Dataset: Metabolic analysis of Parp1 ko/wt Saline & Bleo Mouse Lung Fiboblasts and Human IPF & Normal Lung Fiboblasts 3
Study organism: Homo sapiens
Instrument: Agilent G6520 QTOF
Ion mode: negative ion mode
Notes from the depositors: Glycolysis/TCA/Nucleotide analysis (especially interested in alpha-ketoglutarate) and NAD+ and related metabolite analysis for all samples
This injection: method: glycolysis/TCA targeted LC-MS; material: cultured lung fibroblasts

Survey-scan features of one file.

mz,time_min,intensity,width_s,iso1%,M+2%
253.215,9.63,1.0e3,9,-,-
423.091,9.63,5.1e2,32,-,-
311.167,9.65,8.7e2,56,-,-
761.514,9.68,5.1e2,14,-,-
177.042,9.70,5.5e2,9,-,-
276.049,9.70,5.1e2,19,-,-
194.907,9.71,6.8e2,19,-,-
235.183,9.71,5.9e2,12,-,-
135.032,9.71,5.8e2,7,-,-
181.007,9.71,5.5e2,9,-,-
199.167,9.73,5.5e2,8,-,-
235.179,9.75,7.3e2,46,-,-
329.090,9.75,6.6e2,10,-,-
325.015,9.75,5.3e2,23,-,-
180.063,9.75,5.1e2,7,-,-
74.024,9.76,8.7e2,14,-,-
347.012,9.76,5.9e2,7,-,-
305.022,9.78,1.1e3,38,-,-
208.932,9.78,8.6e2,16,-,-
693.970,9.78,7.8e2,81,-,-
249.972,9.78,6.3e2,22,-,-
262.059,9.78,6.0e2,20,-,-
183.006,9.78,5.6e2,7,-,-
196.027,9.78,5.1e2,13,-,-
129.091,9.80,8.4e2,57,-,-
132.900,9.80,6.2e2,7,-,-
187.099,9.80,5.4e2,22,-,-
603.957,9.80,5.1e2,19,-,-
982.288,9.81,9.1e2,7,-,-
130.087,9.81,6.4e2,34,-,-
265.147,9.81,5.8e2,15,-,-
195.810,9.81,5.5e2,47,-,-
171.101,9.83,1.0e3,72,-,-
195.031,9.83,5.2e2,15,-,-
176.990,9.85,8.9e2,7,-,-
181.000,9.85,6.3e2,10,-,-
242.176,9.85,5.3e2,17,-,-
250.038,9.88,6.6e2,6,-,-
178.018,9.88,6.3e2,19,-,-
1005.976,9.90,1.1e3,8,-,-
909.051,9.90,6.7e2,21,-,-
994.027,9.90,5.6e2,47,-,-
347.006,9.91,6.4e2,20,-,-
1008.001,9.93,9.1e2,104,-,-
135.894,9.93,8.1e2,45,-,-
154.946,9.95,9.4e2,51,-,-
325.020,9.95,6.2e2,9,-,-
470.102,9.96,7.8e2,11,-,-
709.939,9.96,5.7e2,83,-,-
468.103,9.98,1.2e3,31,-,-
281.247,9.98,1.1e3,53,-,-
253.216,9.98,1.1e3,41,-,-
271.082,9.98,6.8e2,18,-,-
199.169,9.98,5.7e2,19,-,-
935.964,9.98,5.3e2,17,-,-
345.085,10.00,8.0e2,38,-,-
263.050,10.01,1.1e3,14,-,-
209.067,10.01,5.4e2,26,-,-
116.971,10.03,1.3e3,52,-,-
785.978,10.03,1.1e3,10,-,-
142.020,10.05,6.1e2,26,-,-
470.107,10.05,5.4e2,9,-,-
135.893,10.06,8.0e2,111,-,-
174.991,10.06,7.9e2,26,-,-
147.065,10.08,9.0e2,18,-,-
470.098,10.10,6.4e2,10,-,-
223.020,10.11,8.8e2,44,-,-
187.097,10.11,5.3e2,25,-,-
329.096,10.11,5.2e2,14,-,-
177.040,10.13,6.6e2,30,-,-
203.019,10.15,7.9e2,23,-,-
194.906,10.15,6.5e2,19,-,-
171.103,10.16,8.6e2,10,-,-
319.025,10.16,7.8e2,22,-,-
109.041,10.16,6.7e2,13,-,-
339.031,10.16,5.4e2,6,-,-
195.031,10.18,6.4e2,5,-,-
132.898,10.18,5.2e2,23,-,-
989.010,10.20,8.0e2,8,-,-
225.077,10.20,6.0e2,17,-,-
311.171,10.20,5.1e2,10,-,-
271.086,10.21,5.2e2,7,-,-
143.104,10.23,8.6e2,8,-,-
199.170,10.23,6.4e2,6,-,-
983.310,10.23,5.3e2,14,-,-
183.008,10.23,5.1e2,10,-,-
365.136,10.25,8.6e2,11,-,-
195.809,10.25,5.9e2,13,-,-
969.000,10.26,5.1e2,19,-,-
305.019,10.28,1.1e3,8,-,-
978.976,10.28,8.1e2,34,-,-
118.969,10.28,6.4e2,13,-,-
176.989,10.28,5.4e2,13,-,-
249.977,10.28,5.1e2,17,-,-
125.007,10.31,5.9e2,5,-,-
199.167,10.33,6.5e2,4,-,-
223.020,10.35,7.8e2,14,-,-
271.157,10.38,6.5e2,26,-,-
387.019,10.38,6.2e2,22,-,-
197.806,10.40,7.6e2,24,-,-
331.094,10.40,5.3e2,12,-,-
227.201,10.41,1.2e3,103,26,-
299.002,10.43,1.1e3,43,-,-
417.072,10.43,7.1e2,71,-,-
728.993,10.45,1.1e3,6,-,-
305.024,10.45,9.8e2,17,-,-
897.024,10.45,5.2e2,15,-,-
264.107,10.46,9.1e2,6,-,-
174.989,10.46,7.5e2,8,-,-
999.015,10.46,6.2e2,49,-,-
994.024,10.46,5.2e2,58,-,-
984.000,10.48,1.3e3,14,32,-
192.957,10.48,6.1e2,101,-,-
339.031,10.50,1.1e3,12,-,-
347.088,10.50,7.4e2,16,-,-
437.105,10.50,5.9e2,19,-,-
92.927,10.53,6.2e2,37,-,-
422.111,10.53,5.2e2,19,-,-
330.917,10.55,8.1e2,19,-,-
329.097,10.55,8.0e2,8,-,-
223.023,10.55,6.8e2,16,-,-
251.033,10.55,5.7e2,15,-,-
283.081,10.55,5.6e2,12,-,-
235.176,10.55,5.2e2,7,-,-
727.544,10.55,5.1e2,13,-,-
154.947,10.56,1.2e3,11,-,-
194.906,10.56,1.1e3,14,-,-
195.032,10.56,9.5e2,33,-,-
316.063,10.56,9.3e2,19,-,-
435.081,10.56,6.9e2,20,-,-
116.973,10.58,1.0e3,11,-,-
388.131,10.58,8.0e2,16,-,-
329.091,10.60,8.8e2,17,-,-
209.934,10.60,8.1e2,17,-,-
327.013,10.60,6.2e2,10,-,-
312.907,10.61,7.8e2,15,-,-
288.910,10.61,7.8e2,10,-,-
339.035,10.63,7.8e2,5,-,-
277.049,10.63,7.1e2,31,-,-
234.925,10.63,5.4e2,10,-,-
177.031,10.63,5.1e2,10,-,-
347.087,10.65,9.1e2,12,-,-
262.058,10.65,9.0e2,28,-,-
470.252,10.65,8.8e2,19,-,-
465.104,10.65,7.7e2,15,-,-
441.109,10.65,6.3e2,17,-,-
425.099,10.65,6.1e2,23,-,-
325.019,10.66,1.1e3,26,-,-
262.063,10.66,8.4e2,19,-,-
317.092,10.66,7.3e2,26,-,-
884.009,10.68,6.7e2,34,-,-
130.084,10.68,5.5e2,15,-,-
472.245,10.68,5.4e2,7,-,-
233.922,10.68,5.2e2,5,-,-
292.888,10.70,6.5e2,10,-,-
390.123,10.70,5.6e2,9,-,-
194.903,10.71,1.2e3,7,-,-
276.047,10.71,9.2e2,18,-,-
372.135,10.71,5.4e2,22,-,-
316.062,10.73,1.0e3,15,-,-
146.064,10.73,6.2e2,8,-,-
572.301,10.73,5.5e2,13,-,-
191.018,10.73,5.4e2,34,-,-
1005.969,10.75,1.3e3,107,-,-
250.039,10.75,1.3e3,57,-,-
174.955,10.75,6.2e2,8,-,-
989.010,10.75,6.1e2,15,-,-
935.963,10.75,6.1e2,13,-,-
417.070,10.78,6.1e2,20,-,-
572.293,10.80,7.8e2,9,-,-
216.052,10.80,5.9e2,8,-,-
205.019,10.80,5.2e2,15,-,-
856.979,10.81,9.6e2,52,-,-
223.017,10.81,8.4e2,10,-,-
417.076,10.81,6.4e2,9,-,-
1176.232,10.85,1.0e3,11,-,-
272.006,10.85,1.0e3,15,-,-
880.267,10.85,7.7e2,12,39,-
148.990,10.85,6.5e2,9,-,-
1034.989,10.85,5.7e2,57,-,-
570.279,10.86,7.1e2,7,-,-
154.948,10.86,6.4e2,8,-,-
113.033,10.90,1.1e3,16,-,-
181.028,10.90,9.7e2,7,-,-
114.018,10.90,8.8e2,11,-,-
214.181,10.91,8.4e2,20,-,-
345.093,10.91,6.9e2,5,-,-
130.049,10.91,6.4e2,13,-,-
225.074,10.91,5.2e2,7,-,-
429.104,10.93,1.0e3,13,-,-
570.286,10.93,7.5e2,17,-,-
160.841,10.93,5.6e2,49,-,-
451.083,10.95,7.6e2,12,-,-
451.089,10.98,5.4e2,9,-,-
978.979,11.01,8.6e2,27,-,-
325.014,11.01,5.8e2,13,-,-
121.032,11.03,1.1e3,169,-,-
345.087,11.03,1.0e3,33,-,-
164.039,11.03,5.7e2,15,-,-
269.245,11.05,7.2e2,35,-,-
271.085,11.05,5.8e2,8,-,-
199.168,11.05,5.3e2,24,-,-
281.248,11.06,1.0e3,46,-,-
316.062,11.06,6.7e2,36,-,-
546.283,11.06,5.3e2,13,-,-
137.034,11.08,8.8e2,16,-,-
208.070,11.10,8.1e2,39,-,-
603.959,11.10,7.3e2,16,-,-
935.966,11.10,7.1e2,6,-,-
197.809,11.10,6.3e2,11,-,-
523.284,11.10,5.3e2,8,-,-
299.004,11.11,1.3e3,28,-,-
728.997,11.11,7.9e2,7,-,-
223.017,11.11,7.7e2,14,-,-
1063.029,11.11,5.9e2,8,-,-
258.917,11.11,5.8e2,16,-,-
897.019,11.11,5.4e2,13,-,-
999.012,11.11,5.3e2,18,-,-
388.134,11.13,6.8e2,16,-,-
130.087,11.13,6.4e2,19,-,-
1063.022,11.13,5.7e2,79,-,-
125.000,11.15,5.6e2,9,-,-
171.101,11.16,9.4e2,91,-,-
160.059,11.16,7.2e2,12,-,-
201.034,11.16,6.5e2,8,-,-
302.053,11.16,5.2e2,12,-,-
177.040,11.20,6.9e2,20,-,-
388.128,11.20,6.4e2,12,-,-
311.163,11.20,5.5e2,11,-,-
174.992,11.21,5.6e2,9,-,-
470.256,11.21,5.5e2,12,-,-
223.021,11.23,9.0e2,19,-,-
1034.981,11.23,5.2e2,8,-,-
192.960,11.23,5.2e2,11,-,-
262.058,11.26,6.7e2,12,-,-
496.268,11.28,6.6e2,14,-,-
130.087,11.30,6.4e2,22,-,-
305.019,11.31,9.9e2,10,-,-
145.061,11.33,1.1e3,15,-,-
256.077,11.33,1.0e3,14,-,-
322.079,11.35,9.0e2,10,-,-
325.020,11.35,7.0e2,22,-,-
1034.988,11.35,5.4e2,68,-,-
725.530,11.35,5.4e2,8,-,-
195.030,11.35,5.2e2,6,-,-
193.052,11.36,1.2e3,43,-,-
258.919,11.40,5.4e2,13,-,-
220.108,11.41,6.8e2,13,-,-
199.805,11.41,6.4e2,24,-,-
192.069,11.41,5.1e2,13,-,-
276.051,11.45,7.0e2,17,-,-
197.808,11.46,9.5e2,49,-,-
177.038,11.46,6.3e2,32,-,-
199.171,11.46,6.1e2,7,-,-
417.078,11.48,5.4e2,14,-,-
305.024,11.50,9.8e2,4,-,-
1007.994,11.50,7.8e2,23,-,-
1046.013,11.50,5.9e2,14,-,-
250.041,11.51,7.7e2,6,-,-
135.896,11.51,5.5e2,8,-,-
470.249,11.53,5.5e2,21,-,-
423.097,11.55,5.9e2,7,-,-
193.052,11.56,1.3e3,16,-,-
383.111,11.56,7.4e2,9,-,-
284.265,11.58,1.2e3,16,-,-
210.934,11.58,1.2e3,12,-,-
197.806,11.58,7.5e2,19,-,-
305.020,11.60,8.5e2,10,-,-
345.090,11.60,7.8e2,19,-,-
262.060,11.60,6.7e2,4,-,-
271.085,11.60,6.3e2,27,-,-
325.014,11.60,6.0e2,16,-,-
154.946,11.61,1.2e3,60,-,-
208.072,11.61,5.9e2,5,-,-
978.981,11.61,5.8e2,36,-,-
142.019,11.65,7.5e2,11,-,-
281.245,11.65,6.6e2,8,-,-
250.041,11.68,5.7e2,10,-,-
417.069,11.70,5.7e2,29,-,-
263.054,11.71,9.7e2,8,-,-
258.920,11.75,6.1e2,30,-,-
174.990,11.76,7.6e2,29,-,-
271.084,11.76,5.9e2,9,-,-
299.005,11.78,7.8e2,9,-,-
1080.018,11.78,5.9e2,7,-,-
199.167,11.80,6.4e2,35,-,-
284.266,11.81,1.1e3,86,-,-
470.101,11.83,6.1e2,12,-,-
194.905,11.85,8.8e2,40,-,-
305.020,11.86,7.6e2,7,-,-
253.217,11.86,7.0e2,28,-,-
130.088,11.86,6.3e2,36,-,-
145.060,11.86,6.1e2,7,-,-
203.065,11.86,5.2e2,9,-,-
195.809,11.88,7.8e2,39,-,-
581.960,11.88,6.6e2,16,-,-
116.071,11.88,5.1e2,18,-,-
218.100,11.90,6.0e2,10,-,-
187.083,11.91,5.2e2,6,-,-
1080.008,11.95,7.5e2,108,-,-
195.032,11.95,6.3e2,26,-,-
171.133,11.96,8.7e2,9,-,-
1005.962,11.96,8.2e2,8,-,-
129.091,11.96,8.0e2,35,-,-
994.033,11.96,5.4e2,16,-,-
1007.996,11.98,6.6e2,33,-,-
171.102,12.00,8.2e2,16,-,-
208.071,12.01,6.3e2,18,-,-
230.918,12.03,5.5e2,11,-,-
470.107,12.03,5.5e2,15,-,-
181.008,12.05,6.8e2,12,-,-
281.248,12.06,9.6e2,49,-,-
197.807,12.06,7.9e2,36,-,-
325.013,12.08,5.2e2,18,-,-
263.051,12.11,8.0e2,19,-,-
468.106,12.11,7.6e2,18,-,-
270.797,12.11,6.4e2,48,-,-
256.849,12.11,6.1e2,7,-,-
152.883,12.15,8.9e2,61,-,-
248.042,12.15,8.0e2,13,-,-
269.246,12.15,5.8e2,33,-,-
174.990,12.16,7.2e2,24,-,-
266.802,12.20,5.9e2,33,-,-
325.017,12.20,5.5e2,8,-,-
118.969,12.25,1.2e3,56,-,-
263.052,12.25,8.3e2,12,-,-
728.998,12.25,7.3e2,31,-,-
280.973,12.25,5.3e2,13,-,-
299.005,12.26,9.6e2,25,-,-
179.056,12.26,8.9e2,14,-,-
940.005,12.26,6.5e2,7,-,-
183.004,12.26,6.2e2,8,-,-
882.025,12.26,6.2e2,82,-,-
127.001,12.26,5.7e2,17,-,-
210.932,12.28,1.2e3,48,-,-
181.006,12.28,9.7e2,27,-,-
227.200,12.28,9.2e2,5,-,-
129.088,12.28,5.9e2,6,-,-
1063.015,12.30,5.4e2,11,-,-
345.014,12.35,7.1e2,12,-,-
130.086,12.35,7.0e2,34,-,-
1063.026,12.35,5.5e2,14,-,-
258.848,12.35,5.1e2,17,-,-
978.973,12.36,9.3e2,48,-,-
387.020,12.36,8.9e2,20,-,-
299.003,12.36,8.0e2,18,-,-
581.956,12.36,7.5e2,60,-,-
246.981,12.36,6.2e2,38,-,-
253.219,12.36,5.8e2,13,-,-
254.957,12.36,5.6e2,12,-,-
136.929,12.36,5.3e2,15,-,-
709.940,12.36,5.2e2,77,-,-
150.886,12.38,7.9e2,45,-,-
177.034,12.38,6.1e2,5,-,-
258.845,12.38,5.6e2,16,-,-
94.979,12.40,5.8e2,74,-,-
268.799,12.41,1.1e3,18,-,-
173.103,12.41,6.1e2,11,-,-
269.244,12.41,5.3e2,8,-,-
1005.979,12.45,7.9e2,7,-,-
171.100,12.45,7.1e2,8,-,-
345.011,12.45,6.0e2,11,-,-
989.020,12.45,5.4e2,10,-,-
288.907,12.46,7.3e2,14,-,-
171.137,12.48,1.2e3,42,-,-
158.083,12.48,5.3e2,9,-,-
266.800,12.48,5.2e2,24,-,-
470.101,12.50,1.3e3,9,-,-
193.050,12.50,1.1e3,10,-,-
94.925,12.51,1.2e3,78,-,-
263.049,12.53,6.1e2,5,-,-
235.178,12.55,9.6e2,42,-,-
192.958,12.55,7.4e2,26,-,-
984.000,12.58,9.8e2,23,-,-
174.954,12.61,5.2e2,9,-,-
253.215,12.63,5.5e2,15,-,-
984.014,12.68,1.1e3,10,-,-
254.959,12.68,6.4e2,12,-,-
967.992,12.70,8.5e2,13,-,-
755.988,12.70,7.1e2,8,-,-
325.017,12.70,5.2e2,21,-,-
978.975,12.71,5.4e2,12,-,-
173.102,12.75,6.8e2,21,-,-
203.103,12.76,7.8e2,18,-,-
208.072,12.76,6.5e2,41,-,-
171.005,12.80,6.8e2,7,-,-
248.045,12.81,7.0e2,12,-,-
274.053,12.81,5.6e2,7,-,-
269.244,12.81,5.6e2,12,-,-
958.241,12.83,8.0e2,7,-,-
268.801,12.83,7.6e2,26,-,-
728.991,12.85,5.4e2,50,-,-
303.001,12.86,1.0e3,14,-,-
299.002,12.86,9.0e2,13,-,-
281.248,12.86,8.4e2,34,-,-
581.955,12.86,8.3e2,32,-,-
939.999,12.86,7.6e2,45,-,-
181.006,12.86,6.8e2,7,-,-
693.971,12.86,6.6e2,34,-,-
1034.989,12.86,6.2e2,28,-,-
